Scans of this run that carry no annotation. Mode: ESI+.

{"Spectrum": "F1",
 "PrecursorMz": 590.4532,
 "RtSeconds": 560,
 "data": [[86.094,14],[104.105,44],[124.997,46],[181.025,20],[182.030,11],[184.070,100],[185.076,11],[240.100,48],[587.552,27],[590.454,100]]}

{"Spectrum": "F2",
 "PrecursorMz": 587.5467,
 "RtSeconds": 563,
 "data": [[104.106,86],[165.105,16],[167.063,20],[168.082,14],[181.059,16],[184.073,100],[240.095,72],[297.695,15],[318.292,21],[587.543,96]]}

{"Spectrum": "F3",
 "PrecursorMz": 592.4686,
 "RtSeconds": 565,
 "data": [[104.104,100],[124.998,30],[153.090,6],[184.072,85],[185.076,15],[240.097,10],[250.153,7],[589.445,8],[590.457,38],[592.470,82]]}

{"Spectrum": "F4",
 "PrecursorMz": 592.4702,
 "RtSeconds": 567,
 "data": [[86.094,7],[104.105,100],[105.111,5],[124.998,9],[181.024,7],[184.072,77],[185.077,8],[240.101,4],[590.453,16],[592.472,83]]}

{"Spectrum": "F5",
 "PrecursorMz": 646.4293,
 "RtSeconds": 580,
 "data": [[109.101,10],[280.156,20],[474.279,14],[475.286,13],[586.406,19],[587.411,17],[588.409,12],[643.444,9],[644.416,10],[646.429,100]]}

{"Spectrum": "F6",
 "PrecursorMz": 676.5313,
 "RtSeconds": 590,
 "data": [[163.145,9],[184.072,100],[209.117,9],[226.212,9],[234.116,16],[264.265,12],[311.250,13],[313.262,14],[396.323,9],[673.490,8]]}

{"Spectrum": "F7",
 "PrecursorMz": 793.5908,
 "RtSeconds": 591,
 "data": [[184.072,100],[185.074,4],[605.550,28],[606.557,17],[607.556,5],[733.519,4],[789.617,4],[790.573,5],[791.574,6],[793.593,16]]}

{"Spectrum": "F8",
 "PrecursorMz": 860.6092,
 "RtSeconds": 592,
 "data": [[184.072,100],[185.073,12],[262.253,57],[263.254,5],[280.260,8],[500.479,12],[518.493,68],[519.496,21],[520.497,6],[842.595,12]]}

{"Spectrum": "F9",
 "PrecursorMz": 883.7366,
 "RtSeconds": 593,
 "data": [[184.072,100],[185.076,12],[186.080,2],[879.699,6],[880.724,4],[881.708,4]]}

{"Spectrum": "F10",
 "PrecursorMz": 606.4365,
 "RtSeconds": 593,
 "data": [[149.094,14],[189.125,12],[190.119,12],[217.123,13],[258.146,77],[276.160,100],[277.164,15],[322.164,26],[336.180,39],[434.289,21]]}

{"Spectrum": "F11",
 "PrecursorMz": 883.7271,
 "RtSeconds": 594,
 "data": [[184.072,100],[185.073,11],[307.294,2],[313.089,2],[341.304,2],[619.504,2],[627.530,3],[879.696,5],[880.700,4],[881.732,5]]}

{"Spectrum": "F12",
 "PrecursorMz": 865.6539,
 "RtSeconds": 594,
 "data": [[184.072,100],[185.077,18],[262.250,27],[263.261,13],[391.311,6],[501.481,10],[518.494,10],[519.495,23],[520.498,10],[865.645,17]]}

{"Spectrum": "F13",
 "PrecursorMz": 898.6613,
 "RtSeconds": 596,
 "data": [[146.981,12],[153.056,8],[184.074,100],[185.071,13],[186.078,8],[198.046,10],[734.576,9],[840.618,9],[841.601,10],[898.666,20]]}

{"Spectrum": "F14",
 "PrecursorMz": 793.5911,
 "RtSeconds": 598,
 "data": [[184.072,100],[185.078,7],[605.549,27],[606.553,15],[607.556,5],[653.547,4],[789.613,8],[790.572,3],[790.624,7],[793.591,12]]}

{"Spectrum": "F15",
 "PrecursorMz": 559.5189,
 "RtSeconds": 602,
 "data": [[86.094,8],[97.063,6],[107.081,5],[109.099,4],[243.117,7],[377.264,4],[557.441,34],[559.517,100]]}

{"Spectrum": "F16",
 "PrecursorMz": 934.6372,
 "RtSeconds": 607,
 "data": [[415.175,62],[471.234,45],[527.296,95],[528.304,43],[581.237,51],[637.299,72],[693.362,96],[749.420,100],[750.423,55],[934.631,45]]}

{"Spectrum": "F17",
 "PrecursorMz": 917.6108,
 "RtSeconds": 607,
 "data": [[415.174,98],[471.237,83],[527.300,100],[528.297,21],[563.229,30],[581.233,58],[637.302,46],[638.300,32],[693.359,34],[731.415,42]]}

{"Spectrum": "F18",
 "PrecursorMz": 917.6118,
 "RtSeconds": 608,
 "data": [[259.164,89],[415.177,64],[471.236,100],[527.300,84],[563.228,39],[581.239,87],[582.237,36],[637.295,58],[675.361,33],[749.430,32]]}

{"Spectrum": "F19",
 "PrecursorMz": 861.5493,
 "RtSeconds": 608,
 "data": [[184.073,100],[185.070,14],[186.079,4],[415.174,11],[471.238,15],[527.301,14],[731.402,5],[798.511,5],[857.724,4],[858.737,7]]}

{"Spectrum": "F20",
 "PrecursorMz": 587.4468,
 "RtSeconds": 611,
 "data": [[149.059,7],[177.087,100],[178.090,8],[193.118,47],[283.288,7],[297.197,7],[309.203,8],[310.203,14],[337.227,13],[381.269,7]]}

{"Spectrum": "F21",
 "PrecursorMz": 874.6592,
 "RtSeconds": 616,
 "data": [[184.072,100],[185.078,6],[296.149,2],[362.351,2],[691.606,2],[755.582,2],[814.595,2],[859.471,2],[870.643,2],[874.667,4]]}

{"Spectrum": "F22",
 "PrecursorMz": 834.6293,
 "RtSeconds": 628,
 "data": [[146.981,13],[184.072,100],[185.075,11],[186.075,7],[337.273,6],[361.276,18],[387.284,9],[653.550,10],[773.494,7],[831.722,8]]}

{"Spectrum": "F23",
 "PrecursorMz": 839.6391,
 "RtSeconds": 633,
 "data": [[184.072,100],[185.073,13],[653.540,6],[654.557,5],[777.552,7],[778.539,6],[781.519,6],[836.615,11],[837.615,7],[839.635,11]]}

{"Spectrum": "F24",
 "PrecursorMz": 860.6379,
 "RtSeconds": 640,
 "data": [[133.099,9],[146.981,8],[184.073,100],[185.074,9],[186.079,11],[304.188,6],[625.482,9],[694.638,6],[856.720,6],[857.715,22]]}

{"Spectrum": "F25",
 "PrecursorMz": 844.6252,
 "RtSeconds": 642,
 "data": [[124.999,5],[146.978,8],[184.071,100],[185.075,11],[663.554,9],[785.534,7],[788.560,6],[789.566,12],[841.583,4],[844.624,10]]}

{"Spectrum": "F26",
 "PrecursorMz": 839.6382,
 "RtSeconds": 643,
 "data": [[146.977,7],[164.993,8],[184.073,100],[550.415,9],[655.553,9],[778.534,10],[778.604,7],[835.631,8],[836.607,8],[837.612,10]]}

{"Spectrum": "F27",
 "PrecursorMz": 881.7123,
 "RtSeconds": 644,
 "data": [[184.073,100],[185.078,10],[265.268,5],[401.771,4],[519.492,5],[520.498,6],[536.501,6],[878.693,4],[879.699,11],[881.719,7]]}

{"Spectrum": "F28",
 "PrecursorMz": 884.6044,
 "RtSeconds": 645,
 "data": [[99.041,6],[184.073,56],[185.071,5],[251.120,8],[819.804,5],[846.503,5],[882.472,7],[882.742,5],[884.609,100]]}

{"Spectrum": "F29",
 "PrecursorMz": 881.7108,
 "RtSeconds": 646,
 "data": [[184.071,100],[185.076,10],[186.084,3],[536.492,3],[819.631,3],[877.679,7],[878.704,10],[879.692,6],[879.744,3],[881.714,4]]}

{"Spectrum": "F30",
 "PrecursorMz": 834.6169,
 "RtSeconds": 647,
 "data": [[184.072,100],[361.273,20],[362.280,6],[385.273,6],[474.370,13],[774.576,10],[775.534,7],[776.588,6],[777.530,9],[831.572,7]]}

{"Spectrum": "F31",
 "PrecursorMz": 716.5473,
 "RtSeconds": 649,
 "data": [[124.996,3],[125.137,3],[184.073,100],[185.075,3],[575.504,3],[577.515,11],[578.515,3]]}

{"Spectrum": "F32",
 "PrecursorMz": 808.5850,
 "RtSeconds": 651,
 "data": [[146.981,23],[184.073,100],[605.550,5],[623.501,8],[625.515,8],[747.491,9],[749.509,6],[751.521,6],[806.569,16],[808.584,13]]}

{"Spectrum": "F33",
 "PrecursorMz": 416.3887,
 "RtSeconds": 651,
 "data": [[150.090,18],[151.098,23],[162.091,5],[371.234,7],[416.391,100]]}

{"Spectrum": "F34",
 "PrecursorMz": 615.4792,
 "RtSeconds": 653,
 "data": [[93.069,7],[177.087,100],[193.118,26],[265.169,12],[309.124,8],[309.204,14],[320.264,6],[337.239,11],[469.366,8],[497.393,5]]}

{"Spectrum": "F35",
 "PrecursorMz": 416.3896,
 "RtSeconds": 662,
 "data": [[122.093,8],[123.096,3],[150.089,23],[151.093,10],[193.143,3],[199.024,3],[208.107,3],[322.971,3],[371.199,3],[416.388,100]]}

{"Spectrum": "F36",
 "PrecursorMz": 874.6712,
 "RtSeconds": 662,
 "data": [[86.097,5],[184.073,100],[185.074,12],[669.618,6],[690.581,4],[807.543,5],[813.588,6],[817.599,5],[819.606,5],[874.682,5]]}

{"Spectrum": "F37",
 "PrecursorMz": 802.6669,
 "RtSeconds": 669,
 "data": [[146.981,7],[184.072,100],[185.081,5],[601.520,3],[623.495,6],[747.495,10],[748.511,2],[800.664,6],[802.660,5]]}

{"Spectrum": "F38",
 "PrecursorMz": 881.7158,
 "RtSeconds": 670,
 "data": [[147.979,6],[184.072,100],[185.075,22],[186.075,11],[818.616,8],[820.671,9],[863.609,6],[878.714,16],[879.691,8],[881.719,7]]}

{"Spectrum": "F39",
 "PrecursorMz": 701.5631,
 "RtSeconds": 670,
 "data": [[184.072,100],[185.076,4],[252.275,4],[264.267,34],[265.268,11],[337.274,7],[339.291,14],[340.290,3],[520.508,5],[561.517,4]]}

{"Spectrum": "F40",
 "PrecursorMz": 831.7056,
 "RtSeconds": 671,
 "data": [[124.999,5],[146.979,4],[184.071,100],[185.076,12],[361.274,10],[649.500,4],[775.541,9],[776.520,4],[776.598,3],[827.670,5]]}

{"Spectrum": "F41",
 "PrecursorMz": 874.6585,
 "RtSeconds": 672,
 "data": [[146.980,10],[184.073,100],[185.076,12],[672.646,12],[806.544,11],[813.569,14],[816.589,7],[872.666,11],[873.117,9],[874.659,7]]}

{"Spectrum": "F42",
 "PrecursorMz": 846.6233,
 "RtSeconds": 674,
 "data": [[143.086,11],[151.076,11],[184.072,100],[205.198,9],[785.540,9],[787.554,14],[788.623,9],[789.572,17],[790.571,17],[846.623,15]]}

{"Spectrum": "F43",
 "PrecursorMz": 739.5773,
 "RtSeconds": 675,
 "data": [[146.979,8],[184.072,100],[185.075,27],[308.147,13],[537.521,7],[601.512,12],[683.496,21],[684.495,6],[735.585,8],[737.474,19]]}

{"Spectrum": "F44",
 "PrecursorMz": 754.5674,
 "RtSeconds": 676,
 "data": [[146.980,8],[184.072,100],[363.288,4],[389.305,3],[551.505,3],[571.464,2],[573.486,4],[697.483,7]]}

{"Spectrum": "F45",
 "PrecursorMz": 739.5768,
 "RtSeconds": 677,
 "data": [[146.978,7],[184.072,100],[185.075,25],[186.077,9],[308.151,20],[601.519,7],[683.501,27],[684.499,8],[736.571,11],[737.474,36]]}

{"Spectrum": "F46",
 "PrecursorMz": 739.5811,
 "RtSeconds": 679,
 "data": [[146.979,7],[184.072,100],[185.076,20],[186.079,9],[290.138,6],[308.152,22],[683.499,26],[684.516,9],[736.575,7],[737.493,7]]}

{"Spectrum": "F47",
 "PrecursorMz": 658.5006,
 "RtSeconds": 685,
 "data": [[225.080,12],[308.138,10],[432.232,21],[544.360,43],[545.363,15],[546.372,41],[546.417,9],[655.488,16],[656.486,92],[658.499,100]]}

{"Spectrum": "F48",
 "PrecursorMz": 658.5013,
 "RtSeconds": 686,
 "data": [[227.089,6],[432.239,13],[434.245,9],[544.366,11],[545.356,9],[546.375,9],[655.470,4],[656.483,33],[656.628,8],[658.498,100]]}

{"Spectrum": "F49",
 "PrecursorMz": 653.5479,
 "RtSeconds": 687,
 "data": [[179.031,11],[192.138,31],[239.158,9],[262.107,49],[263.107,17],[264.123,100],[280.116,32],[282.133,34],[432.225,9],[546.365,9]]}

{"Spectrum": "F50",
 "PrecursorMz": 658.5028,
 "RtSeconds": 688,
 "data": [[227.092,6],[238.138,4],[434.249,4],[544.359,10],[545.367,3],[546.376,20],[655.488,4],[656.488,31],[656.641,3],[658.499,100]]}

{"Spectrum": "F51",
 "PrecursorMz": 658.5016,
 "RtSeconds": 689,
 "data": [[137.064,3],[267.088,4],[337.300,4],[434.251,3],[546.373,34],[547.391,4],[655.505,4],[656.493,7],[656.622,3],[658.500,100]]}

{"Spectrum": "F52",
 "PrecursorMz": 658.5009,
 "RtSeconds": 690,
 "data": [[111.120,3],[168.107,2],[209.082,2],[265.122,3],[330.263,2],[434.248,4],[546.380,13],[655.483,3],[656.484,7],[658.500,100]]}

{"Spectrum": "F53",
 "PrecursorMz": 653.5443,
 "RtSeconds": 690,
 "data": [[111.079,7],[163.110,10],[190.117,11],[192.138,15],[236.127,7],[264.123,100],[265.126,8],[282.132,14],[546.367,7],[651.558,7]]}

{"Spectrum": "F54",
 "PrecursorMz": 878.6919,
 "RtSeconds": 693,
 "data": [[184.074,100],[185.084,6],[693.608,11],[808.575,8],[816.587,7],[817.604,10],[819.624,8],[875.687,10],[876.686,11],[878.698,9]]}

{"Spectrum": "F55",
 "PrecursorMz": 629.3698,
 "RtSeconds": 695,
 "data": [[178.059,8],[255.210,6],[266.288,25],[282.291,6],[284.291,12],[585.490,6],[585.528,5],[626.343,6],[627.548,7],[629.375,100]]}

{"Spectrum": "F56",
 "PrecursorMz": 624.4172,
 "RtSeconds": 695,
 "data": [[214.187,9],[313.121,9],[439.205,41],[440.201,10],[495.261,100],[497.273,9],[551.321,45],[552.331,27],[608.401,12],[622.023,14]]}

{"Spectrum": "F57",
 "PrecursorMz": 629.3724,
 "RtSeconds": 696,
 "data": [[109.100,13],[250.245,5],[266.284,7],[268.304,12],[295.126,5],[497.260,7],[585.539,6],[615.605,7],[627.534,7],[629.373,100]]}

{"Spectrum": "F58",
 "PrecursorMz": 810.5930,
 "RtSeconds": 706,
 "data": [[143.009,7],[146.983,9],[184.072,100],[265.251,10],[603.529,10],[624.507,9],[666.609,7],[774.562,8],[808.570,8],[810.587,13]]}

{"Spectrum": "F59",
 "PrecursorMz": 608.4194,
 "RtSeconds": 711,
 "data": [[124.086,4],[269.301,3],[283.261,10],[293.182,4],[317.316,4],[383.194,3],[394.275,4],[548.549,3],[606.395,4],[608.421,100]]}

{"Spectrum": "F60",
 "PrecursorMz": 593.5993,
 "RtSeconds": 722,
 "data": [[192.181,6],[309.324,20],[310.310,100],[311.313,8],[312.313,9],[327.343,11],[347.249,8],[364.179,5],[401.215,8],[530.506,5]]}

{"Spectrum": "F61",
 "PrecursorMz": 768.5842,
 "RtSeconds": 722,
 "data": [[146.981,12],[164.006,5],[184.071,100],[563.538,16],[585.525,5],[625.519,4],[709.513,37],[710.514,12],[711.520,7],[768.583,32]]}

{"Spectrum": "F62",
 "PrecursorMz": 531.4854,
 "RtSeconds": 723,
 "data": [[135.117,6],[140.116,8],[191.106,9],[208.134,7],[283.263,8],[303.044,6],[356.258,7],[374.202,7],[531.483,100]]}

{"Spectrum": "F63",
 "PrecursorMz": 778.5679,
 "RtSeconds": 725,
 "data": [[146.982,30],[184.073,100],[185.077,12],[186.078,11],[389.302,12],[576.508,7],[597.486,19],[599.507,15],[721.484,24],[776.560,8]]}

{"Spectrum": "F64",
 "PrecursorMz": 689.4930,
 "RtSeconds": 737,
 "data": [[163.119,7],[173.022,10],[184.072,100],[184.118,10],[185.075,7],[236.099,7],[381.342,7],[465.250,9],[577.367,8],[650.471,7]]}

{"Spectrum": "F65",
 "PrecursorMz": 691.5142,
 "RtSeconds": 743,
 "data": [[109.102,4],[124.998,4],[184.070,46],[185.075,11],[465.241,7],[467.264,10],[577.365,10],[579.385,12],[689.505,17],[691.510,100]]}

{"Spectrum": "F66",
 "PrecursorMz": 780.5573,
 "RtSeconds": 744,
 "data": [[146.981,11],[184.073,100],[336.140,8],[361.275,5],[597.489,9],[598.486,9],[599.496,14],[721.474,7],[723.486,14],[780.553,17]]}

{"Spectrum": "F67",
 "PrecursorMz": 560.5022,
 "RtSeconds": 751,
 "data": [[95.044,8],[123.116,7],[166.092,6],[261.109,5],[276.125,7],[319.171,6],[489.384,7],[501.386,5],[558.459,14],[560.510,100]]}

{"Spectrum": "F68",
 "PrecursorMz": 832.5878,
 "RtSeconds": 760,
 "data": [[146.978,12],[184.072,100],[185.073,17],[649.518,11],[650.512,5],[650.587,7],[773.514,16],[774.506,6],[776.611,7],[832.583,14]]}

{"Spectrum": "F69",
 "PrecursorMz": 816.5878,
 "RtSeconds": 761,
 "data": [[146.979,11],[184.074,100],[185.078,5],[612.547,7],[633.518,20],[634.531,7],[757.514,76],[758.519,20],[759.530,6],[816.590,58]]}

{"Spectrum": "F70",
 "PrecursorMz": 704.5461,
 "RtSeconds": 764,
 "data": [[184.072,100],[185.078,6],[286.139,7],[304.153,11],[322.166,10],[336.219,7],[339.291,33],[350.160,8],[434.288,24],[704.554,12]]}

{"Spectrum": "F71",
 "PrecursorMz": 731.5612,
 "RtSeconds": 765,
 "data": [[124.998,2],[184.073,100],[185.073,11],[337.273,4],[338.288,2],[339.290,10],[340.296,5],[365.301,2],[392.287,3],[589.551,2]]}

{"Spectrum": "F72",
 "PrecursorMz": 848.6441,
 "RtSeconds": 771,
 "data": [[86.094,9],[146.985,12],[184.072,100],[305.325,8],[474.809,9],[783.565,9],[787.562,9],[789.571,8],[791.577,8],[808.011,16]]}

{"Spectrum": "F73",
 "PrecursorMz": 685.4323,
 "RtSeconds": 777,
 "data": [[173.149,5],[184.070,4],[309.256,3],[317.212,4],[462.363,3],[472.292,4],[497.269,4],[515.324,3],[683.540,5],[685.435,100]]}

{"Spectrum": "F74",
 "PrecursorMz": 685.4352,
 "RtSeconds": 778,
 "data": [[184.071,2],[317.208,3],[319.222,2],[445.274,2],[496.270,6],[551.319,2],[552.331,2],[607.399,2],[664.452,2],[685.434,100]]}

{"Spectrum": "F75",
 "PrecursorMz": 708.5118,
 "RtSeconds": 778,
 "data": [[184.073,100],[185.075,11],[495.265,31],[551.329,48],[552.336,35],[607.389,61],[608.402,23],[663.447,57],[664.457,24],[665.452,9]]}

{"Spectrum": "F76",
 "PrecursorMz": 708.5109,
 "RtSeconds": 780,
 "data": [[184.071,40],[439.201,12],[495.265,69],[496.267,16],[551.328,93],[552.330,38],[607.390,100],[608.395,47],[663.453,93],[664.458,40]]}

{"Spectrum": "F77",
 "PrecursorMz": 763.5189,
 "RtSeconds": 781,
 "data": [[97.076,3],[101.069,54],[146.981,4],[184.072,100],[185.074,5],[705.480,13],[706.486,2],[709.515,2],[760.588,5],[761.590,3]]}

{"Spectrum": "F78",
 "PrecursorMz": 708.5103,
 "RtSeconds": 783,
 "data": [[495.265,83],[496.268,18],[551.328,99],[552.330,40],[553.330,9],[607.391,100],[608.392,42],[663.451,75],[664.457,32],[665.460,11]]}

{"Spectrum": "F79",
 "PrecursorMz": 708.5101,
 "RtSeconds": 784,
 "data": [[439.203,10],[495.265,68],[496.268,22],[551.328,93],[552.331,34],[607.390,100],[608.394,39],[609.395,9],[663.451,72],[664.457,29]]}

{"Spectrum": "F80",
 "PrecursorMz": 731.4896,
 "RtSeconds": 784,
 "data": [[184.072,100],[337.271,7],[338.280,6],[339.290,19],[340.289,7],[392.287,5],[589.545,5],[686.437,12],[687.438,14],[688.452,4]]}

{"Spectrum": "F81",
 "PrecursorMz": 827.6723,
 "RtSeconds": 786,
 "data": [[146.980,4],[162.100,4],[165.110,10],[166.096,31],[167.105,3],[168.113,6],[184.072,100],[185.078,12],[783.528,3],[824.664,4]]}

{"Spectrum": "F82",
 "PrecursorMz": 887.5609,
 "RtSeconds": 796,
 "data": [[184.071,70],[283.016,100],[341.302,22],[603.530,23],[625.517,13],[627.537,56],[628.539,22],[629.559,24],[885.545,21],[887.556,33]]}

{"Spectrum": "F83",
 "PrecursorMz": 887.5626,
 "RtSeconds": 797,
 "data": [[184.074,72],[283.020,100],[341.300,16],[603.533,15],[606.538,9],[627.534,61],[628.543,23],[629.548,25],[885.545,24],[887.553,12]]}

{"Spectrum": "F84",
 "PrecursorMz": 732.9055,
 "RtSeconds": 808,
 "data": [[184.072,43],[339.288,100],[340.283,17],[341.295,18],[392.288,25],[589.554,30],[590.563,16],[591.555,16],[651.247,15],[732.906,29]]}

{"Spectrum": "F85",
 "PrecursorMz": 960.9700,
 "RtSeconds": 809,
 "data": [[263.132,81],[733.407,82],[844.938,83],[845.777,82],[867.813,87],[869.806,79],[878.063,81],[894.383,91],[959.136,90],[960.963,100]]}

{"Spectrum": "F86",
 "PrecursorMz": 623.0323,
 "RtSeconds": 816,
 "data": [[192.077,21],[371.905,22],[437.258,23],[441.316,23],[455.987,30],[540.004,84],[541.008,31],[593.938,28],[603.164,22],[623.030,100]]}

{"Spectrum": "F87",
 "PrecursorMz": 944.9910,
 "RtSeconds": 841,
 "data": [[209.063,16],[338.106,15],[353.153,15],[365.127,16],[508.007,14],[755.784,19],[768.312,20],[778.638,17],[846.649,14],[944.991,100]]}

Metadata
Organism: Homo sapiens
Mass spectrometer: maXis
Run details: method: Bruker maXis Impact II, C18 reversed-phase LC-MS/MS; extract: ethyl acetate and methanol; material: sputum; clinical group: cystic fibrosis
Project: Longitudinal CF Sputum Samples
